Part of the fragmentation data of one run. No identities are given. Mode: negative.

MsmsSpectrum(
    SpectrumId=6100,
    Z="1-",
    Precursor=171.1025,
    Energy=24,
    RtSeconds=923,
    mz=np.array([78.9576, 83.0236, 83.0491, 99.9248, 126.0553, 127.0755, 127.1118, 154.9462, 168.9890, 171.1024]),
    intensity=np.array([12, 21, 12, 22, 22, 30, 38, 22, 12, 100])
)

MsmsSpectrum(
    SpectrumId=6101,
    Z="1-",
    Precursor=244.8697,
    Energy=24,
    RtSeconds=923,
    mz=np.array([156.8945, 224.8620, 242.8728, 244.8684]),
    intensity=np.array([2, 6, 100, 20])
)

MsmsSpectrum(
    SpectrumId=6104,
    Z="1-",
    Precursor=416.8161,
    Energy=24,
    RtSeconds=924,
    mz=np.array([88.9567, 92.0718, 92.0770, 132.9415, 206.8232, 413.9591]),
    intensity=np.array([39, 100, 72, 50, 48, 52])
)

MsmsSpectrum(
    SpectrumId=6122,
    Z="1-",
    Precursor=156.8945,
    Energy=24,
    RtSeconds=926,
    mz=np.array([59.0126, 78.9578, 96.9685, 113.0958, 113.9253, 114.9327, 139.0766, 139.8911, 154.9470, 156.8941]),
    intensity=np.array([12, 8, 3, 3, 2, 2, 1, 2, 1, 100])
)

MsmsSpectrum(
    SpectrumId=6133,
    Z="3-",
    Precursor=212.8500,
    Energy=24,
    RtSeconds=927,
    mz=np.array([177.8803, 178.8581, 179.8587, 180.8588, 181.8569, 212.8488]),
    intensity=np.array([3, 31, 41, 100, 11, 7])
)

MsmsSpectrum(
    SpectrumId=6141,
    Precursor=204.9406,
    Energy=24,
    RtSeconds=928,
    mz=np.array([157.8848, 158.8850, 159.8834, 160.8921, 161.8935, 162.8928, 174.8607, 202.9031, 202.9401, 204.9404]),
    intensity=np.array([2, 6, 5, 29, 32, 100, 2, 8, 5, 15])
)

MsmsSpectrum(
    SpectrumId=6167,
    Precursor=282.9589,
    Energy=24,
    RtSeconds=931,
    mz=np.array([59.0124, 76.9671, 78.9576, 200.9544, 281.2495]),
    intensity=np.array([13, 11, 34, 100, 95])
)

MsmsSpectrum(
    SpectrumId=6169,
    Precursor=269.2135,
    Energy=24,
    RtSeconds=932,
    mz=np.array([59.0125, 186.9392, 219.8610, 234.8724, 235.8722, 236.8705, 237.8715, 238.8703, 267.2342, 269.2165]),
    intensity=np.array([8, 3, 2, 4, 3, 53, 100, 50, 3, 11])
)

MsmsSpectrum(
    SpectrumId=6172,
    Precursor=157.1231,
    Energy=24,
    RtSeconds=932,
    mz=np.array([59.0125, 78.9576, 96.9682, 100.9323, 113.0962, 113.9249, 115.9197, 116.9273, 139.0758, 157.1227]),
    intensity=np.array([62, 25, 12, 19, 17, 20, 85, 22, 10, 100])
)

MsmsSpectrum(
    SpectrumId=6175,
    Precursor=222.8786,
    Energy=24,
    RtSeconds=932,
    mz=np.array([141.0156, 144.8963, 146.8968, 160.8865, 161.8843, 162.8929, 162.9040, 188.8863, 189.8882, 190.8883]),
    intensity=np.array([15, 17, 48, 13, 52, 100, 17, 16, 19, 60])
)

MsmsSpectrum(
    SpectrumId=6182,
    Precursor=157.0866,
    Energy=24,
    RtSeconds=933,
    mz=np.array([59.0126, 78.9575, 96.9681, 100.9323, 113.0962, 113.9252, 115.9198, 116.0710, 116.9274, 157.0866]),
    intensity=np.array([100, 27, 11, 23, 22, 17, 91, 12, 26, 74])
)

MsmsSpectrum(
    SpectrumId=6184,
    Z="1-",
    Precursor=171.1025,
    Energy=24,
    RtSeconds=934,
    mz=np.array([59.0123, 83.0239, 92.0751, 127.0760, 127.1118, 155.8874, 168.9894, 171.1021]),
    intensity=np.array([9, 8, 10, 12, 20, 12, 8, 100])
)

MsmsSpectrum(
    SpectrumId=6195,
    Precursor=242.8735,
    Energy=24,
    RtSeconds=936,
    mz=np.array([82.9994, 115.9193, 162.8928, 209.8807, 222.8600, 224.8649, 240.8712, 241.1808, 241.2175, 242.8734]),
    intensity=np.array([3, 4, 5, 3, 5, 6, 100, 8, 40, 93])
)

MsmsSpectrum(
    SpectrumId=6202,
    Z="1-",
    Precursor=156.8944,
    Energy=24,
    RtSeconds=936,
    mz=np.array([59.0126, 65.0455, 66.9955, 78.9577, 96.9685, 113.0960, 113.9249, 115.9195, 156.8941]),
    intensity=np.array([17, 2, 2, 5, 3, 7, 6, 2, 100])
)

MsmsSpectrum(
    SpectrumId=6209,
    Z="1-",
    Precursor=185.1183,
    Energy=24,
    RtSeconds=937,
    mz=np.array([86.9992, 96.9684, 135.9435, 140.8992, 141.0920, 142.8984, 156.8940, 158.8940, 182.8611, 185.1185]),
    intensity=np.array([15, 33, 17, 59, 23, 16, 80, 20, 68, 100])
)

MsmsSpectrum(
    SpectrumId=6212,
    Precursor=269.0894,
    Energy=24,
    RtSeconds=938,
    mz=np.array([59.0124, 78.9576, 82.0921, 200.9548, 234.8720, 236.8705, 237.8715, 238.8707]),
    intensity=np.array([26, 4, 3, 5, 22, 57, 100, 17])
)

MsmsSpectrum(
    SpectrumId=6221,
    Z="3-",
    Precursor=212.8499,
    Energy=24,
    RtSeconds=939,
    mz=np.array([79.4626, 98.9625, 177.8805, 178.8583, 179.8588, 180.8588, 181.8569, 212.8489, 449.9861, 467.1643]),
    intensity=np.array([3, 4, 4, 32, 42, 100, 13, 7, 4, 4])
)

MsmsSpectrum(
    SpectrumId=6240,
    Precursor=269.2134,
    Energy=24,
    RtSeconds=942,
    mz=np.array([51.9680, 59.0125, 74.0614, 142.0180, 186.9395, 236.8705, 237.8716, 238.8698, 267.2354, 269.2138]),
    intensity=np.array([5, 46, 6, 7, 14, 77, 100, 52, 10, 46])
)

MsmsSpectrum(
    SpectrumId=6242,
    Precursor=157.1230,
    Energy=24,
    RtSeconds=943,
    mz=np.array([59.0124, 78.9576, 100.9320, 111.0800, 113.0960, 113.9250, 115.9195, 116.9276, 139.0749, 157.1228]),
    intensity=np.array([29, 9, 10, 7, 12, 8, 50, 9, 6, 100])
)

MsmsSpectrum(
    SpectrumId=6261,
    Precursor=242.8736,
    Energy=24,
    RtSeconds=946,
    mz=np.array([100.9324, 137.0161, 175.9025, 240.8717, 241.1813, 241.2176, 242.8722]),
    intensity=np.array([6, 6, 6, 58, 15, 100, 52])
)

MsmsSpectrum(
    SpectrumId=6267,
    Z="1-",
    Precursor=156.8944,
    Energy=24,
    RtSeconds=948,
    mz=np.array([59.0125, 78.9575, 96.9685, 97.0649, 111.0809, 113.0960, 113.9254, 116.0722, 139.0752, 156.8943]),
    intensity=np.array([23, 9, 9, 6, 7, 17, 7, 6, 6, 100])
)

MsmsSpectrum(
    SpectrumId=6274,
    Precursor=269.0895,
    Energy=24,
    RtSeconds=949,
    mz=np.array([59.0125, 111.0224, 186.9389, 193.1552, 200.8477, 234.8733, 236.8705, 237.2245, 237.8710]),
    intensity=np.array([100, 11, 12, 10, 10, 14, 42, 12, 96])
)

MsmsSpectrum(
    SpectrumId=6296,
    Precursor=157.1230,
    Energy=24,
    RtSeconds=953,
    mz=np.array([59.0126, 78.9578, 96.9682, 97.0648, 100.9325, 113.0962, 113.9255, 115.9196, 116.9277, 157.1228]),
    intensity=np.array([34, 6, 7, 8, 12, 12, 12, 36, 7, 100])
)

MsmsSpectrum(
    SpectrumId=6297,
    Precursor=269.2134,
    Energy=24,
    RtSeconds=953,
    mz=np.array([59.0125, 98.9237, 186.9392, 236.8704, 237.8718, 238.8702, 257.3185, 267.2333, 269.2145]),
    intensity=np.array([100, 10, 13, 39, 61, 21, 10, 18, 87])
)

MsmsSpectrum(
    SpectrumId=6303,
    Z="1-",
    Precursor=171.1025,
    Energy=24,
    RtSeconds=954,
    mz=np.array([59.0123, 89.0233, 92.0754, 127.0756, 127.1118, 168.9896, 169.1221, 171.1023]),
    intensity=np.array([9, 9, 10, 10, 23, 10, 9, 100])
)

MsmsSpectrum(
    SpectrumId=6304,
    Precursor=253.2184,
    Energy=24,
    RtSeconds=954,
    mz=np.array([70.5901, 75.1084, 84.2763, 96.5331, 119.3379, 184.0529, 253.2182]),
    intensity=np.array([16, 15, 16, 15, 14, 22, 100])
)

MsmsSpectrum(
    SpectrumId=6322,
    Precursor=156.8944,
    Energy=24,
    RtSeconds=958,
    mz=np.array([57.0332, 58.0287, 59.0125, 71.0485, 78.9576, 96.9685, 113.0596, 113.0961, 113.9256, 156.8941]),
    intensity=np.array([7, 7, 34, 7, 15, 22, 11, 22, 11, 100])
)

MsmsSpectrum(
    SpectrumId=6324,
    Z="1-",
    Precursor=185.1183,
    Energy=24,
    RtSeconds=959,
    mz=np.array([115.9195, 123.0807, 140.8990, 141.0909, 141.1265, 156.8938, 185.1176]),
    intensity=np.array([17, 15, 20, 17, 16, 25, 100])
)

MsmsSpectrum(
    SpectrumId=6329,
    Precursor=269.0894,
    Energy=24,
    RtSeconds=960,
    mz=np.array([59.0125, 72.9675, 140.9324, 236.8706, 237.8710]),
    intensity=np.array([100, 10, 10, 32, 35])
)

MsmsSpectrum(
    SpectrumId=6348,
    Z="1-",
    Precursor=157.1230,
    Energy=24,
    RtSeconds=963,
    mz=np.array([57.0333, 59.0126, 96.9685, 100.9321, 111.0799, 113.0960, 113.9251, 115.9193, 130.0397, 157.1227]),
    intensity=np.array([5, 26, 10, 11, 6, 18, 7, 41, 7, 100])
)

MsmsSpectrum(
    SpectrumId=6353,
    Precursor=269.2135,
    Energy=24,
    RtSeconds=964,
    mz=np.array([59.0125, 102.9976, 200.9546, 236.8718, 237.8717, 269.2135]),
    intensity=np.array([100, 9, 14, 22, 35, 57])
)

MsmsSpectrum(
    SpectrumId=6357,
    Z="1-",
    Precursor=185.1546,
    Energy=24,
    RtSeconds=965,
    mz=np.array([55.9828, 69.9190, 115.9196, 141.1279, 156.8940, 182.8599, 185.1542]),
    intensity=np.array([9, 9, 11, 20, 21, 18, 100])
)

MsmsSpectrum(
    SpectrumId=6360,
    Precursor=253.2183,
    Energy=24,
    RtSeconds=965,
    mz=np.array([52.6049, 55.5892, 80.9128, 91.5356, 106.6567, 145.8327, 151.2884, 253.2181]),
    intensity=np.array([9, 11, 11, 12, 10, 13, 12, 100])
)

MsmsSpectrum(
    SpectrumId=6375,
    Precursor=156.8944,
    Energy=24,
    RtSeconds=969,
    mz=np.array([59.0126, 78.9578, 85.0646, 96.9683, 111.0805, 113.0961, 113.9250, 139.0755, 155.1070, 156.8944]),
    intensity=np.array([76, 17, 13, 27, 21, 34, 18, 13, 12, 100])
)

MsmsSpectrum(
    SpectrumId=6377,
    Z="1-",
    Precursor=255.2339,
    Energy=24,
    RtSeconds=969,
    mz=np.array([253.2176, 255.2335]),
    intensity=np.array([2, 100])
)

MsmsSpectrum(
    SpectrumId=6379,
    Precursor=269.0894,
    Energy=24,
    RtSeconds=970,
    mz=np.array([59.0125, 80.0820, 153.0690, 236.1304, 236.8728, 237.8720, 267.2353]),
    intensity=np.array([100, 9, 10, 10, 12, 25, 12])
)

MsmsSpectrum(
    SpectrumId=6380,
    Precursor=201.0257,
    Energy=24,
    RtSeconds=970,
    mz=np.array([59.0125, 78.9577, 116.9275, 156.8945, 158.8922, 159.8935, 170.7888, 199.1342, 199.1701, 201.0252]),
    intensity=np.array([100, 17, 43, 14, 14, 38, 14, 31, 75, 19])
)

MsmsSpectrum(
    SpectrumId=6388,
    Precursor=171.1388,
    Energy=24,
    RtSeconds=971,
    mz=np.array([52.9781, 64.9689, 75.0470, 82.9597, 89.0232, 127.0752, 127.1119, 153.0916, 171.1385]),
    intensity=np.array([11, 9, 11, 10, 16, 15, 40, 21, 100])
)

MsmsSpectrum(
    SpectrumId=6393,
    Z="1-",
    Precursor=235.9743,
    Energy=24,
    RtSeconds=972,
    mz=np.array([59.0125, 69.0640, 71.0239, 191.9836]),
    intensity=np.array([100, 6, 5, 8])
)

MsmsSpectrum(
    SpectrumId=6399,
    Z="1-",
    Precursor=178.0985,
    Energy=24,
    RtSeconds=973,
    mz=np.array([59.0124, 66.0556, 78.9577, 96.9684, 120.0556, 178.0985]),
    intensity=np.array([26, 5, 23, 100, 10, 24])
)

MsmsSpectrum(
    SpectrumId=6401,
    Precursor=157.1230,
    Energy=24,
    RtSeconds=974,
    mz=np.array([59.0125, 78.9579, 96.9683, 97.0647, 100.9325, 113.0961, 113.9254, 115.9197, 116.9280, 157.1227]),
    intensity=np.array([26, 10, 9, 6, 11, 17, 6, 34, 5, 100])
)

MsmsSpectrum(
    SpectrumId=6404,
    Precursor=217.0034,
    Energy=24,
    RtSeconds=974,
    mz=np.array([59.0125, 66.0084, 78.9578, 96.9584, 96.9685, 131.9815, 174.9923, 182.8595, 215.0099, 217.0029]),
    intensity=np.array([100, 6, 11, 9, 37, 6, 46, 8, 11, 44])
)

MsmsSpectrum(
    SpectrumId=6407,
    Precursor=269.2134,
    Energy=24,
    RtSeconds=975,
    mz=np.array([59.0126, 64.7706, 74.6676, 80.7630, 98.2261, 100.6018, 134.8006, 150.7022, 267.6362, 269.2133]),
    intensity=np.array([100, 10, 9, 11, 10, 9, 11, 10, 9, 87])
)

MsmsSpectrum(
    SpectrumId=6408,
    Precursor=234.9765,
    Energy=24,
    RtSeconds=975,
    mz=np.array([59.0125, 63.0335, 65.9331, 94.9662, 115.0580, 183.9268, 191.9834, 202.9029, 207.9514, 233.1556]),
    intensity=np.array([100, 5, 5, 6, 6, 6, 12, 8, 11, 7])
)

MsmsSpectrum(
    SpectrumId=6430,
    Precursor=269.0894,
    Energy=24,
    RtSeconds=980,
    mz=np.array([59.0125, 116.0621, 174.9358, 216.1853, 237.8717, 250.0124, 267.2338]),
    intensity=np.array([100, 10, 10, 11, 12, 11, 19])
)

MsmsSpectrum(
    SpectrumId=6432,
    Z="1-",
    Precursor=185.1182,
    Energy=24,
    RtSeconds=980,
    mz=np.array([59.0125, 59.9686, 140.8988, 141.0916, 183.1373, 185.1180]),
    intensity=np.array([10, 10, 16, 13, 13, 100])
)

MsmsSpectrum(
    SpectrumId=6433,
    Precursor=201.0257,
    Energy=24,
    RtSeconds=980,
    mz=np.array([59.0125, 78.9579, 116.9275, 156.8943, 157.0351, 159.8939, 171.0941, 199.1342, 199.1701, 201.0250]),
    intensity=np.array([100, 8, 19, 12, 9, 15, 7, 18, 46, 31])
)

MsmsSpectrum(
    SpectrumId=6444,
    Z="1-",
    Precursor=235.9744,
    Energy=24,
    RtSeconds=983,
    mz=np.array([59.0125, 72.9125, 103.0160, 207.9531, 231.0425, 235.9735]),
    intensity=np.array([100, 3, 3, 3, 4, 5])
)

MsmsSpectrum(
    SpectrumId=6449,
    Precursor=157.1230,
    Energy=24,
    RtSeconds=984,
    mz=np.array([59.0125, 96.9681, 97.0649, 100.9325, 111.0804, 113.0960, 113.9254, 115.9196, 116.9277, 157.1227]),
    intensity=np.array([31, 8, 5, 7, 8, 16, 7, 32, 5, 100])
)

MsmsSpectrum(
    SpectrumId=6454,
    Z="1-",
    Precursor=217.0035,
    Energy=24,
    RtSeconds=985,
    mz=np.array([59.0125, 78.9579, 96.9684, 140.8722, 174.9919, 182.8592, 215.0099, 217.0028]),
    intensity=np.array([100, 5, 19, 4, 42, 5, 14, 40])
)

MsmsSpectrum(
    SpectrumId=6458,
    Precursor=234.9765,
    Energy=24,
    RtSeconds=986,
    mz=np.array([59.0125, 191.9846, 207.9526]),
    intensity=np.array([100, 6, 5])
)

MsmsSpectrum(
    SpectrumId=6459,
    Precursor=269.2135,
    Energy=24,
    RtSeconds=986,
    mz=np.array([59.0125, 86.9455, 106.9081, 209.0671, 238.8720, 267.2340, 269.2135]),
    intensity=np.array([100, 10, 10, 12, 15, 27, 84])
)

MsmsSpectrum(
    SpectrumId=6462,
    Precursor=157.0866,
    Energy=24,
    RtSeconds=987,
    mz=np.array([57.0331, 59.0125, 96.9682, 100.9324, 113.0960, 115.1210, 115.9196, 116.9274, 130.0402, 157.0865]),
    intensity=np.array([15, 86, 25, 20, 41, 14, 91, 18, 21, 100])
)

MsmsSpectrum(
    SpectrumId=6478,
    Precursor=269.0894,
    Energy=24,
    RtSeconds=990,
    mz=np.array([59.0125, 69.9940, 107.9929, 186.9398, 209.0676, 267.2332]),
    intensity=np.array([100, 9, 12, 11, 18, 12])
)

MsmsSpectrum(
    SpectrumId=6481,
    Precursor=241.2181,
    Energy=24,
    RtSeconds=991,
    mz=np.array([59.0125, 241.2177]),
    intensity=np.array([9, 100])
)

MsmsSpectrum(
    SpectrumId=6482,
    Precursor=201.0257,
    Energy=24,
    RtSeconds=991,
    mz=np.array([59.0126, 78.9577, 112.0278, 116.9274, 157.0348, 158.8928, 159.8943, 199.1344, 199.1703, 201.0259]),
    intensity=np.array([100, 10, 5, 19, 9, 6, 8, 16, 36, 29])
)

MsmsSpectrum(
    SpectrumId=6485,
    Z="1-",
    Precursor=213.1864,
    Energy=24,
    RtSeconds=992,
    mz=np.array([168.9897, 179.8588, 180.8589, 211.1712, 213.1861]),
    intensity=np.array([9, 9, 43, 13, 100])
)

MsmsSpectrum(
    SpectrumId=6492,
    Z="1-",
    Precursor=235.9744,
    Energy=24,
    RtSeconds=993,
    mz=np.array([59.0125, 60.0160, 78.9578, 94.0812, 191.9834, 207.9524, 235.9743]),
    intensity=np.array([100, 2, 2, 2, 7, 4, 2])
)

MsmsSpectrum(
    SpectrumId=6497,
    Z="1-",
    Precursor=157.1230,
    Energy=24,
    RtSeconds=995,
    mz=np.array([59.0125, 96.9684, 100.9324, 111.0802, 113.0960, 113.9256, 115.9195, 121.0596, 139.0760, 157.1228]),
    intensity=np.array([29, 6, 9, 5, 12, 8, 31, 4, 5, 100])
)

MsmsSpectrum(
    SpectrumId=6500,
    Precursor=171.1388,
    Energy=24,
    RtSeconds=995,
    mz=np.array([59.0126, 71.0490, 87.9429, 89.0230, 93.9523, 127.1121, 153.0920, 163.0725, 169.0865, 171.1383]),
    intensity=np.array([12, 12, 11, 21, 11, 50, 16, 11, 20, 100])
)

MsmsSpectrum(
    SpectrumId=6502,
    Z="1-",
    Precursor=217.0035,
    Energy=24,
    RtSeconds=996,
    mz=np.array([57.9920, 59.0126, 78.9576, 96.9685, 134.1356, 174.9921, 176.9444, 198.9176, 215.0099, 217.0032]),
    intensity=np.array([3, 100, 5, 11, 3, 55, 4, 4, 5, 49])
)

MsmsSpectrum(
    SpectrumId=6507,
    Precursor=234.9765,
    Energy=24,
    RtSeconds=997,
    mz=np.array([59.0125, 140.9836, 150.0108, 178.9482, 191.9835, 207.9520, 208.9514]),
    intensity=np.array([100, 2, 2, 2, 8, 4, 4])
)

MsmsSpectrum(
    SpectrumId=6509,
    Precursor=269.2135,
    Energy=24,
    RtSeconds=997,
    mz=np.array([53.0565, 59.0126, 71.9572, 139.0193, 237.8715]),
    intensity=np.array([9, 100, 10, 10, 16])
)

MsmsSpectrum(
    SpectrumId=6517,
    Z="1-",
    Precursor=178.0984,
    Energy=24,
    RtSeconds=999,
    mz=np.array([59.0125, 78.9577, 89.9245, 90.9227, 90.9322, 92.9276, 96.9684, 120.0555, 166.8112, 178.0984]),
    intensity=np.array([92, 22, 13, 11, 13, 11, 100, 17, 8, 35])
)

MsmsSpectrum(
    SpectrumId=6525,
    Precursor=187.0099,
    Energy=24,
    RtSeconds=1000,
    mz=np.array([59.0125, 61.9538, 112.8669, 125.0960, 141.1279, 159.0141, 160.0149, 185.1183, 185.1545, 187.0095]),
    intensity=np.array([51, 12, 12, 18, 16, 100, 17, 47, 55, 24])
)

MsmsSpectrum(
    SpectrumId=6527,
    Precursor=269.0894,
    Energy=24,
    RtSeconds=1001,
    mz=np.array([59.0126, 105.0342, 179.0503, 267.2347]),
    intensity=np.array([100, 11, 12, 14])
)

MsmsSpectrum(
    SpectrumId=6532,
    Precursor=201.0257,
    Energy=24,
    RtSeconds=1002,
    mz=np.array([59.0126, 78.9578, 116.9273, 157.0356, 158.8918, 159.8929, 180.9740, 199.1340, 199.1703, 201.0250]),
    intensity=np.array([100, 5, 13, 11, 5, 7, 5, 11, 32, 23])
)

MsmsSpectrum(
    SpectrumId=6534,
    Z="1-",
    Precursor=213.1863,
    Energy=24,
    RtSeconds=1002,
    mz=np.array([55.9284, 59.0124, 78.9577, 169.1590, 180.8594, 182.8592, 211.1723, 213.1860]),
    intensity=np.array([5, 8, 18, 9, 32, 9, 7, 100])
)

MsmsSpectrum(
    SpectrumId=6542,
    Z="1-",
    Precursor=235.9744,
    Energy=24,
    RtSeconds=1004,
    mz=np.array([59.0125, 191.9830, 207.9514, 235.9743]),
    intensity=np.array([100, 8, 3, 2])
)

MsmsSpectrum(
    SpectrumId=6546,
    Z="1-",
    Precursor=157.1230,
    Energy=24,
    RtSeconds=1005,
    mz=np.array([59.0125, 78.9577, 96.9683, 100.9325, 113.0961, 115.9197, 127.0398, 139.0753, 155.0706, 157.1228]),
    intensity=np.array([26, 5, 7, 5, 11, 33, 4, 7, 5, 100])
)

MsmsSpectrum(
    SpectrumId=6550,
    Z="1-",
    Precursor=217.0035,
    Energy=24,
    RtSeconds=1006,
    mz=np.array([59.0125, 60.0161, 78.9576, 96.9682, 124.0759, 174.9921, 215.0106, 217.0030]),
    intensity=np.array([100, 4, 4, 9, 3, 57, 4, 57])
)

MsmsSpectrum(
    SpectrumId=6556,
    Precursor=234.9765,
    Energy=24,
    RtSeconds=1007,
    mz=np.array([59.0125, 175.9624, 190.9859, 191.9839, 207.9526, 208.9500, 234.9764]),
    intensity=np.array([100, 2, 2, 10, 5, 3, 2])
)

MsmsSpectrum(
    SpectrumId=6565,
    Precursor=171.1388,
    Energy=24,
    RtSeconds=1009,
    mz=np.array([59.0124, 78.9355, 87.0741, 89.0230, 97.0641, 105.0177, 127.0751, 127.1119, 153.0911, 171.1385]),
    intensity=np.array([10, 9, 9, 22, 9, 11, 15, 39, 15, 100])
)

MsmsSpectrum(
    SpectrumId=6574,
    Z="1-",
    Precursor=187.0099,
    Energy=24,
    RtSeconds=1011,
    mz=np.array([59.0125, 137.0097, 141.0914, 159.0141, 185.1180, 185.1544, 187.0094]),
    intensity=np.array([43, 11, 15, 100, 36, 43, 14])
)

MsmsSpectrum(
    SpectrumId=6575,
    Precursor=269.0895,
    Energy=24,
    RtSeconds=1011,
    mz=np.array([59.0125, 95.0085, 208.9009, 267.2348]),
    intensity=np.array([100, 11, 11, 18])
)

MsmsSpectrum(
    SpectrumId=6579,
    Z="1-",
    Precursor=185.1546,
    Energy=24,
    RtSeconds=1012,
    mz=np.array([121.8701, 141.0909, 141.1278, 141.8339, 159.0149, 183.1012, 183.1384, 185.1544]),
    intensity=np.array([11, 15, 15, 14, 15, 18, 15, 100])
)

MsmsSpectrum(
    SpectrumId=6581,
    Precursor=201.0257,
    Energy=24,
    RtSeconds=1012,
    mz=np.array([59.0125, 64.9225, 78.9578, 116.9273, 157.0349, 159.0143, 159.8937, 199.1335, 199.1702, 201.0254]),
    intensity=np.array([100, 3, 4, 11, 10, 6, 5, 12, 30, 27])
)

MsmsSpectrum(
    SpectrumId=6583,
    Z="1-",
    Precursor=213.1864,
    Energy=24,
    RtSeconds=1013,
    mz=np.array([78.9577, 127.0720, 143.8130, 147.8717, 180.8585, 190.7816, 211.1349, 211.1705, 213.1857]),
    intensity=np.array([9, 5, 5, 5, 19, 5, 7, 7, 100])
)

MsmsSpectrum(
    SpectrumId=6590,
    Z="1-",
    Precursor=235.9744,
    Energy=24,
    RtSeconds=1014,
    mz=np.array([59.0125, 191.9834, 207.9526, 209.9488, 235.9748]),
    intensity=np.array([100, 7, 4, 2, 3])
)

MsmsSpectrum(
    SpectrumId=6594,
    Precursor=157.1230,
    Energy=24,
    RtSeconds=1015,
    mz=np.array([57.0331, 59.0126, 96.9684, 100.9324, 113.0962, 113.9253, 115.9199, 116.9278, 155.0710, 157.1227]),
    intensity=np.array([5, 28, 5, 12, 10, 9, 35, 7, 7, 100])
)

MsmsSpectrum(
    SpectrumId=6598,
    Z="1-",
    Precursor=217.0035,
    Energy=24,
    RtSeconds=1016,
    mz=np.array([59.0125, 60.0160, 96.9684, 162.8656, 174.9920, 175.9948, 211.8760, 215.0105, 217.0029]),
    intensity=np.array([100, 2, 5, 2, 44, 3, 2, 5, 46])
)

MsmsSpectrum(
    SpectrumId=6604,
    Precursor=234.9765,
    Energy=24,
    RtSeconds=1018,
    mz=np.array([59.0125, 191.9835, 207.9527, 208.9514, 234.9769]),
    intensity=np.array([100, 9, 4, 2, 2])
)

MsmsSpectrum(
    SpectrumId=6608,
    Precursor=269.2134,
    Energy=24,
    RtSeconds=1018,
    mz=np.array([57.9631, 59.0125, 74.9956, 97.0816, 237.8719, 267.2338]),
    intensity=np.array([14, 100, 16, 16, 20, 17])
)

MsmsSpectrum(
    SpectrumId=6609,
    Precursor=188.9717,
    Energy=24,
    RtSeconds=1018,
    mz=np.array([59.0124, 68.9805, 129.8701, 139.0013, 159.0140, 160.0167, 160.9760, 188.9730]),
    intensity=np.array([53, 14, 14, 15, 67, 18, 100, 19])
)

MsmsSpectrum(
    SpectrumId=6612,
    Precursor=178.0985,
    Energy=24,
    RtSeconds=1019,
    mz=np.array([59.0125, 78.9577, 89.9247, 90.9322, 91.9199, 96.9685, 120.0554, 140.1735, 178.0981]),
    intensity=np.array([100, 22, 14, 13, 9, 89, 17, 7, 40])
)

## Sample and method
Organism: Homo sapiens
Acquired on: Thermo Q Exactive Orbitrap
Study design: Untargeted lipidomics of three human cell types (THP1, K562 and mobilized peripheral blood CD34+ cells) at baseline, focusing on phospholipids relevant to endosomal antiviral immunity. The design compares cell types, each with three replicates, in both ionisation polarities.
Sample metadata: material: cultured cells; genotype: IFITM3 overexpression; strain: THP1; group: THP1 Oe-IFITM3; chromatography: Reversed phase; ACQUITY UPLC HSS T3 (150 x 2.1mm,1.8um)
Study: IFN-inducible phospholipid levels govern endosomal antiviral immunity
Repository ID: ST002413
